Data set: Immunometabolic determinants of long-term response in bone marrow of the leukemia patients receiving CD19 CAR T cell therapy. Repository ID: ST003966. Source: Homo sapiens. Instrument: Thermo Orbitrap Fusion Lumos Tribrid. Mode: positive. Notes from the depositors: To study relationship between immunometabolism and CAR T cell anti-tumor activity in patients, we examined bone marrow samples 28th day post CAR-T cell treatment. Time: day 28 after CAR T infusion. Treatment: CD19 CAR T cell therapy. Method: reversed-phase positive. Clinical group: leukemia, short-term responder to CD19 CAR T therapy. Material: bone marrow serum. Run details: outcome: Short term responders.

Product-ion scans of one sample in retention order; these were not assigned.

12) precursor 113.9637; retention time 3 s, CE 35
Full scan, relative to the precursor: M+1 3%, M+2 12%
peak_mz <- c(91.0570, 90.9474, 73.0465, 72.9369, 55.9342)
i <- c(8, 39, 10, 100, 4)

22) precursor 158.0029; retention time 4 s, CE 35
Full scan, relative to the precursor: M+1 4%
peak_mz <- c(125.0022, 111.9679, 106.9916, 97.0073, 80.9447, 78.9967, 75.9351, 70.9415, 60.9862, 55.9341, 54.9467)
i <- c(23, 7, 44, 87, 5, 100, 5, 6, 28, 5, 11)

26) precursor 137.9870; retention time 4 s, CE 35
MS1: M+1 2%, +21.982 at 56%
peak_mz <- c(137.9864, 114.9705, 96.9600, 81.0695, 78.9494, 55.9341)
i <- c(16, 99, 16, 4, 100, 11)

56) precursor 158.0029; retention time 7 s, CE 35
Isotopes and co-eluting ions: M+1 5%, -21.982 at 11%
peak_mz <- c(125.0021, 116.9658, 111.9679, 106.9916, 97.0073, 80.9447, 78.9967, 75.9351, 72.9369, 70.9415, 63.0019, 60.9862, 55.9342, 54.9467)
i <- c(27, 5, 9, 49, 91, 9, 100, 6, 5, 7, 5, 26, 6, 12)

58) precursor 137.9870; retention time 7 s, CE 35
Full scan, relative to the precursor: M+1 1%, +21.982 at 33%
peak_mz <- c(137.9864, 114.9705, 96.9599, 81.0696, 78.9494, 55.9341)
i <- c(10, 61, 18, 4, 100, 9)

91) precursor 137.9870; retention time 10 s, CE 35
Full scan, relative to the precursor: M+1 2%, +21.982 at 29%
peak_mz <- c(137.9864, 114.9705, 96.9600, 81.0697, 78.9495, 55.9342)
i <- c(11, 56, 19, 4, 100, 8)

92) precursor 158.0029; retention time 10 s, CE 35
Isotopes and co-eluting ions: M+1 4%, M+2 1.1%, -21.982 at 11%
peak_mz <- c(125.0022, 116.9658, 111.9679, 106.9916, 97.0073, 80.9448, 78.9967, 75.9351, 70.9415, 60.9862, 55.9342, 54.9467)
i <- c(22, 6, 8, 49, 88, 11, 100, 5, 8, 27, 6, 10)

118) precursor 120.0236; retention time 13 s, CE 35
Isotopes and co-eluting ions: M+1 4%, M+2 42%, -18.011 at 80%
peak_mz <- c(120.0232, 102.0127, 97.0073, 92.0574, 78.9967, 65.0384, 60.9862, 42.0337)
i <- c(29, 14, 100, 5, 90, 5, 33, 5)

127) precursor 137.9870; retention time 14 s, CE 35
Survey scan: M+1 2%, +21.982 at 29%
peak_mz <- c(137.9864, 114.9705, 96.9600, 78.9494, 55.9342)
i <- c(10, 52, 18, 100, 6)

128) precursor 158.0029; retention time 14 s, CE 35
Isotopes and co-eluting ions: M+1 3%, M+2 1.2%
peak_mz <- c(125.0021, 116.9658, 111.9680, 106.9916, 97.0073, 80.9448, 78.9968, 70.9416, 60.9862, 55.9342, 54.9467)
i <- c(20, 7, 10, 47, 100, 10, 100, 6, 24, 5, 10)

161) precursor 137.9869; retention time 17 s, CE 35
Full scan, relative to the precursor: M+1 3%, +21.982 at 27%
peak_mz <- c(137.9864, 114.9705, 96.9600, 81.0695, 78.9495, 55.9341)
i <- c(17, 100, 17, 5, 99, 7)

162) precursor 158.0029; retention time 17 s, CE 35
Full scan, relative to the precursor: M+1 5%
peak_mz <- c(125.0021, 116.9658, 111.9680, 106.9916, 97.0072, 80.9447, 78.9967, 70.9415, 60.9862, 55.9341, 54.9466)
i <- c(20, 7, 6, 36, 100, 12, 77, 6, 19, 5, 10)

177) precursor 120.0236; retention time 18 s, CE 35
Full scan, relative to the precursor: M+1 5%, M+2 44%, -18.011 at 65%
peak_mz <- c(120.0233, 102.0127, 97.0073, 88.0041, 78.9967, 65.0384, 60.9862)
i <- c(33, 16, 100, 4, 98, 4, 29)

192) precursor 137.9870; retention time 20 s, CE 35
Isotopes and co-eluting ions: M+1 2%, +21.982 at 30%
peak_mz <- c(137.9865, 114.9705, 96.9600, 78.9495, 55.9342)
i <- c(8, 46, 18, 100, 6)

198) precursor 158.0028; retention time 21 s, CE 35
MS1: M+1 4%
peak_mz <- c(125.0022, 116.9659, 111.9680, 106.9916, 97.0073, 80.9448, 78.9968, 70.9415, 63.0019, 60.9862, 55.9342, 54.9467)
i <- c(22, 5, 8, 45, 86, 9, 100, 7, 4, 23, 7, 11)

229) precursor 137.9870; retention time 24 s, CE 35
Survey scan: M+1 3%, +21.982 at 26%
peak_mz <- c(137.9865, 114.9705, 96.9600, 81.0695, 78.9494, 55.9342)
i <- c(11, 58, 21, 4, 100, 6)

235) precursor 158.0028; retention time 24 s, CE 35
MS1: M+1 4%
peak_mz <- c(125.0021, 116.9659, 111.9679, 106.9916, 97.0073, 80.9447, 78.9967, 70.9415, 60.9862, 55.9342, 54.9467)
i <- c(21, 7, 9, 44, 83, 11, 100, 7, 20, 5, 11)

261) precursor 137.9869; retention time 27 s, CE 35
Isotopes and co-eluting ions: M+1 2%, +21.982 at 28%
peak_mz <- c(137.9864, 114.9705, 96.9600, 81.0696, 78.9494, 55.9342)
i <- c(14, 96, 16, 6, 100, 5)

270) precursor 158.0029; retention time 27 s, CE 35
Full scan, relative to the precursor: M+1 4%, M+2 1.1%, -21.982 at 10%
peak_mz <- c(125.0022, 116.9658, 111.9680, 106.9916, 97.0073, 80.9448, 78.9968, 70.9416, 63.0019, 60.9862, 55.9342, 54.9467)
i <- c(23, 8, 11, 55, 90, 11, 100, 9, 4, 22, 5, 16)

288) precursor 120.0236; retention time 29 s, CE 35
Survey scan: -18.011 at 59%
peak_mz <- c(120.0232, 102.0127, 97.0073, 78.9967, 65.0383, 60.9862)
i <- c(27, 15, 93, 100, 5, 30)

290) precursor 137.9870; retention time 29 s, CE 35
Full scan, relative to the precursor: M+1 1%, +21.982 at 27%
peak_mz <- c(137.9864, 114.9705, 96.9600, 81.0696, 78.9494, 55.9343)
i <- c(16, 100, 17, 6, 98, 4)

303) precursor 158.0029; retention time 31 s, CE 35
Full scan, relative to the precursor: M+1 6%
peak_mz <- c(125.0022, 116.9659, 111.9680, 106.9916, 97.0073, 80.9448, 78.9967, 72.9368, 70.9415, 60.9862, 55.9342, 54.9467, 43.0177)
i <- c(22, 7, 13, 48, 90, 16, 100, 4, 10, 23, 7, 17, 4)

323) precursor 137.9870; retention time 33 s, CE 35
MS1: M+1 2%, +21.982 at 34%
peak_mz <- c(137.9864, 114.9704, 96.9599, 81.0695, 78.9494)
i <- c(8, 59, 18, 6, 100)

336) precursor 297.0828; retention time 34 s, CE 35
peak_mz <- c(283.0294, 281.0511, 266.9988, 225.0431, 179.9244, 122.8339, 91.0571, 81.9149, 75.0258, 73.0465, 71.0855)
i <- c(17, 24, 22, 8, 6, 6, 44, 7, 6, 100, 6)

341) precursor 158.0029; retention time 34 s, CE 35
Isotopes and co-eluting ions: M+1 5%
peak_mz <- c(125.0021, 116.9659, 111.9680, 106.9916, 98.9552, 97.0072, 80.9447, 78.9967, 70.9415, 60.9862, 55.9342, 54.9467)
i <- c(22, 9, 11, 53, 4, 91, 13, 100, 9, 22, 7, 15)

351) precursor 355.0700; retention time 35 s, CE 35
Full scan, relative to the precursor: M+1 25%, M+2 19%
peak_mz <- c(286.0090, 285.0091, 269.9772, 92.0604, 92.0566, 91.0570, 74.0499, 74.0461, 73.0465, 61.0103)
i <- c(14, 5, 7, 10, 12, 74, 10, 14, 100, 5)

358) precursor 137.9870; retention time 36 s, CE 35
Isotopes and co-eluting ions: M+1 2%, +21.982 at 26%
peak_mz <- c(137.9864, 114.9705, 96.9600, 81.0695, 78.9494)
i <- c(13, 61, 18, 5, 100)

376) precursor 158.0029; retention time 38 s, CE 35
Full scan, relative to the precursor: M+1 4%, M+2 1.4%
peak_mz <- c(125.0021, 116.9657, 111.9679, 106.9916, 97.0072, 80.9447, 78.9967, 70.9414, 60.9862, 55.9342, 54.9466)
i <- c(19, 6, 11, 41, 86, 10, 100, 7, 28, 5, 16)

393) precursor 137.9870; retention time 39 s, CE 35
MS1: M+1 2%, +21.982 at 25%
peak_mz <- c(137.9863, 114.9704, 96.9600, 95.0852, 78.9494)
i <- c(9, 58, 22, 4, 100)

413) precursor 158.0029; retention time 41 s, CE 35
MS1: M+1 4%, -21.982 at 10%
peak_mz <- c(125.0022, 116.9660, 111.9679, 106.9916, 97.0073, 80.9447, 79.9486, 78.9968, 70.9415, 60.9862, 55.9342, 54.9467)
i <- c(22, 8, 13, 46, 92, 10, 5, 100, 8, 25, 6, 19)

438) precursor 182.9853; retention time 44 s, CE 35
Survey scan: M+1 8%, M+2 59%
peak_mz <- c(141.9582, 131.9738, 113.9633, 97.9684, 90.9474, 72.9369, 56.9420, 43.0177)
i <- c(7, 7, 100, 7, 11, 47, 93, 4)

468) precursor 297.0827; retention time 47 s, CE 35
peak_mz <- c(293.8893, 283.0297, 281.0508, 266.9984, 265.0197, 225.0434, 193.0921, 153.9353, 91.0570, 78.9153, 73.0465, 69.0863, 56.9115, 56.9098)
i <- c(5, 23, 17, 21, 9, 8, 5, 6, 41, 5, 100, 5, 6, 5)

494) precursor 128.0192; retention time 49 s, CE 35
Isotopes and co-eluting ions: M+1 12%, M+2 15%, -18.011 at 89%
peak_mz <- c(125.0109, 120.0321, 107.0005, 102.0215, 88.9899, 84.0110, 70.9794, 42.9846)
i <- c(17, 31, 100, 71, 93, 19, 54, 6)

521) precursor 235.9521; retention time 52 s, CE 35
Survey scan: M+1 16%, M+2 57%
peak_mz <- c(212.9355, 87.0994, 86.0961, 84.9594, 58.0649)
i <- c(6, 11, 100, 9, 4)

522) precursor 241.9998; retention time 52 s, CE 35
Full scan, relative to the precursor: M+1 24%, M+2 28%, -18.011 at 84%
peak_mz <- c(218.9832, 200.9726, 190.9883, 182.9609, 172.9777, 162.9933, 154.9673, 153.0091, 144.9829, 134.9985, 126.9723, 116.9880, 98.9774, 93.0363, 86.9924, 84.9594, 76.0254, 75.0258, 68.9820, 57.0697, 55.9342, 55.0541)
i <- c(100, 68, 66, 6, 37, 73, 8, 10, 48, 79, 20, 78, 40, 49, 12, 16, 8, 69, 9, 5, 5, 5)

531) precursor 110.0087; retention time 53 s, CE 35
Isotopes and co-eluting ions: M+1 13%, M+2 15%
peak_mz <- c(95.0601, 84.0804, 83.0595, 72.9939, 69.0696, 51.9308, 50.0644, 41.0384, 40.0294)
i <- c(100, 63, 47, 45, 58, 38, 42, 69, 38)

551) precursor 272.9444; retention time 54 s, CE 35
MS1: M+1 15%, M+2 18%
peak_mz <- c(90.9764)
i <- c(100)

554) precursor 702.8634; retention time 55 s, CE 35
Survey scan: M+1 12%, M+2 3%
peak_mz <- c(430.9133, 362.9260, 294.9389, 226.9515, 158.9640, 90.9766)
i <- c(19, 31, 5, 100, 45, 53)

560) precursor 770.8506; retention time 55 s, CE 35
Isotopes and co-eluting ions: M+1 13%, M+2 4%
peak_mz <- c(498.9004, 430.9132, 362.9259, 226.9515, 158.9640, 90.9766)
i <- c(5, 35, 33, 100, 40, 43)

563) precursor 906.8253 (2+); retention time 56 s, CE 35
peak_mz <- c(702.8622, 634.8752, 566.8879, 498.9008, 430.9134, 362.9260, 294.9390, 226.9515, 158.9639)
i <- c(9, 14, 23, 23, 35, 32, 5, 100, 23)

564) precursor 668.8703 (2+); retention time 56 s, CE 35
peak_mz <- c(702.8618, 634.8749, 566.8877, 498.9004, 430.9133, 362.9258, 226.9514, 158.9639, 90.9765)
i <- c(6, 6, 9, 9, 28, 25, 100, 32, 21)

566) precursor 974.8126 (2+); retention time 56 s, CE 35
peak_mz <- c(770.8497, 702.8627, 634.8755, 566.8881, 498.9009, 430.9135, 362.9260, 294.9391, 226.9514, 158.9639)
i <- c(7, 17, 16, 26, 14, 35, 35, 5, 100, 23)

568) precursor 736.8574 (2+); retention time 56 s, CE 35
peak_mz <- c(838.8360, 770.8489, 702.8621, 634.8750, 566.8876, 498.9006, 430.9133, 362.9259, 226.9514, 158.9639)
i <- c(4, 7, 11, 8, 10, 9, 29, 28, 100, 29)

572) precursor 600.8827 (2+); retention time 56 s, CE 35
peak_mz <- c(566.8877, 498.9007, 430.9135, 362.9260, 226.9516, 158.9640, 90.9765)
i <- c(8, 8, 26, 25, 100, 37, 26)

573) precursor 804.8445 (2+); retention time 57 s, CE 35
peak_mz <- c(906.8239, 838.8376, 770.8500, 702.8630, 634.8759, 566.8883, 498.9011, 430.9138, 362.9262, 294.9391, 226.9515, 158.9640)
i <- c(6, 8, 10, 12, 8, 11, 11, 34, 30, 4, 100, 27)

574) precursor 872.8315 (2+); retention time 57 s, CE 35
peak_mz <- c(974.8110, 906.8240, 838.8375, 770.8500, 702.8629, 634.8757, 566.8883, 498.9010, 430.9136, 362.9261, 294.9391, 226.9515, 158.9639)
i <- c(5, 9, 9, 10, 10, 9, 12, 13, 34, 31, 4, 100, 26)

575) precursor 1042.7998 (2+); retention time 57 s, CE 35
peak_mz <- c(1178.7709, 1110.7844, 1042.7980, 974.8108, 906.8237, 838.8366, 770.8495, 702.8625, 634.8754, 566.8880, 498.9007, 430.9134, 362.9260, 294.9389, 226.9515, 158.9638)
i <- c(4, 5, 5, 4, 5, 7, 13, 23, 23, 21, 16, 38, 37, 5, 100, 22)

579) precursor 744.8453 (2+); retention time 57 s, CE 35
peak_mz <- c(838.8354, 770.8484, 718.8356, 702.8619, 634.8750, 582.8612, 566.8876, 514.8743, 498.9005, 472.9011, 446.8872, 430.9132, 404.9139, 378.8997, 362.9258, 336.9267, 242.9252, 226.9514, 200.9520, 174.9378, 158.9638, 106.9504)
i <- c(5, 8, 4, 12, 9, 5, 11, 4, 10, 7, 13, 30, 4, 14, 29, 8, 49, 100, 16, 9, 28, 6)

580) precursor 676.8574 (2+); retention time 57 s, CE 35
peak_mz <- c(770.8475, 702.8615, 634.8752, 582.8618, 566.8877, 514.8743, 498.9003, 446.8872, 430.9132, 378.8998, 362.9259, 336.9270, 294.9390, 242.9253, 226.9515, 200.9520, 174.9379, 158.9639, 106.9504, 90.9765)
i <- c(4, 9, 8, 5, 13, 5, 10, 13, 29, 14, 28, 6, 4, 52, 100, 11, 10, 31, 8, 20)

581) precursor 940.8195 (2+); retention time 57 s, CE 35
peak_mz <- c(1110.7866, 1042.7990, 974.8117, 906.8248, 838.8378, 770.8506, 702.8633, 634.8760, 566.8885, 498.9012, 430.9138, 362.9263, 294.9392, 226.9516, 158.9639)
i <- c(6, 7, 7, 8, 9, 8, 11, 9, 13, 14, 36, 31, 4, 100, 25)

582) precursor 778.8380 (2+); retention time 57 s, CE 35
peak_mz <- c(906.8246, 838.8377, 770.8503, 718.8367, 702.8629, 634.8759, 582.8627, 566.8884, 514.8751, 498.9012, 446.8877, 430.9138, 378.9001, 362.9262, 294.9391, 242.9254, 226.9516, 174.9380, 158.9640, 106.9504)
i <- c(5, 8, 11, 5, 12, 9, 5, 11, 5, 11, 15, 34, 14, 31, 4, 52, 100, 9, 26, 6)

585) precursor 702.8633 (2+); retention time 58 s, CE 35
peak_mz <- c(498.9008, 430.9135, 362.9260, 294.9390, 226.9515, 158.9640)
i <- c(8, 46, 30, 5, 100, 30)

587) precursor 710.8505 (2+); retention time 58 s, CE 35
peak_mz <- c(770.8486, 702.8621, 650.8482, 634.8748, 582.8618, 566.8877, 514.8741, 498.9004, 446.8871, 430.9133, 378.8997, 362.9258, 294.9389, 242.9252, 226.9514, 174.9379, 158.9639, 106.9504)
i <- c(7, 10, 4, 10, 5, 10, 5, 10, 13, 29, 13, 30, 4, 52, 100, 10, 29, 7)

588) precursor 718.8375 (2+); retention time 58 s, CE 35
peak_mz <- c(514.8745, 498.9008, 446.8875, 430.9135, 378.8999, 362.9261, 327.0515, 310.9131, 242.9254, 226.9516, 191.0767, 174.9380, 158.9640, 106.9505)
i <- c(9, 5, 55, 16, 39, 15, 7, 10, 100, 53, 13, 17, 15, 11)

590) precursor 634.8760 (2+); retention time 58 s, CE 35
peak_mz <- c(430.9128, 362.9255, 226.9510, 158.9635, 90.9763)
i <- c(24, 32, 100, 34, 20)

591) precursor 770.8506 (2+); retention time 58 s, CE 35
peak_mz <- c(566.8876, 498.9005, 430.9131, 362.9258, 226.9514, 158.9639)
i <- c(9, 17, 41, 32, 100, 27)

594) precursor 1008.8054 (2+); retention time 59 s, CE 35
peak_mz <- c(1246.7594, 1178.7726, 1110.7859, 1042.7986, 974.8112, 906.8242, 838.8372, 770.8501, 702.8630, 634.8757, 566.8882, 498.9010, 430.9136, 362.9261, 294.9391, 226.9515, 158.9639)
i <- c(4, 7, 9, 7, 7, 8, 8, 9, 14, 11, 17, 14, 39, 34, 4, 100, 25)

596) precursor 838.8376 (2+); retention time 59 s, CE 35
peak_mz <- c(702.8620, 634.8748, 566.8876, 498.9005, 430.9131, 362.9258, 294.9388, 226.9514, 158.9639)
i <- c(5, 10, 23, 15, 43, 29, 5, 100, 23)

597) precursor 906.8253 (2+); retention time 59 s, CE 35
peak_mz <- c(702.8624, 634.8754, 566.8879, 498.9008, 430.9135, 362.9261, 294.9390, 226.9515, 158.9639)
i <- c(8, 13, 22, 22, 33, 31, 4, 100, 22)

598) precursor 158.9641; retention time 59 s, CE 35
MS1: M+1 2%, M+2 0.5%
peak_mz <- c(90.9763)
i <- c(100)
